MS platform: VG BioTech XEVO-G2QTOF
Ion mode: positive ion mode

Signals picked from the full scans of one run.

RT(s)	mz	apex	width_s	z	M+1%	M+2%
443	149.931	1.1e2	6	-	-	-
443	223.990	1.4e2	1	-	-	-
443	251.201	1.2e2	6	-	-	-
443	158.001	1.5e2	4	-	-	-
443	141.983	1.4e2	2	-	-	-
444	199.168	2.0e2	2	-	-	-
444	147.934	1.9e2	2	-	-	-
444	449.114	1.4e2	1	-	-	-
444	186.974	1.8e2	2	-	-	-
444	199.171	1.4e2	1	-	-	-
444	147.929	1.3e2	2	-	-	-
444	167.142	1.3e2	2	-	-	-
445	112.518	1.9e2	6	-	-	-
445	223.994	1.3e2	5	-	-	-
445	169.976	2.0e2	3	-	-	-
445	102.032	1.7e2	14	-	-	-
445	251.196	1.2e2	8	-	-	-
445	169.155	1.1e2	3	-	-	-
445	223.092	1.7e2	4	-	-	-
446	186.956	1.6e2	5	-	-	-
446	148.058	1.1e2	3	-	-	-
446	131.533	1.3e2	7	-	-	-
446	142.123	3.4e2	5	-	-	-
446	178.058	3.0e2	4	-	-	-
446	223.098	2.9e2	3	-	-	-
446	245.078	2.0e2	5	-	-	-
447	150.025	1.5e2	3	-	-	-
447	261.055	1.5e2	4	-	-	-
447	195.993	1.4e2	6	-	-	-
448	147.932	1.4e2	7	-	-	-
448	110.017	2.6e2	2	-	-	-
448	130.047	1.4e2	5	-	-	-
448	131.530	1.3e2	3	-	-	-
449	113.017	1.8e2	6	-	-	-
449	199.167	1.4e2	3	-	-	-
449	171.145	1.3e2	4	-	-	-
449	387.181	1.1e2	4	-	-	-
451	139.987	3.3e2	8	-	-	-
451	580.322	2.1e2	6	-	-	-
451	186.981	1.8e2	10	-	-	-
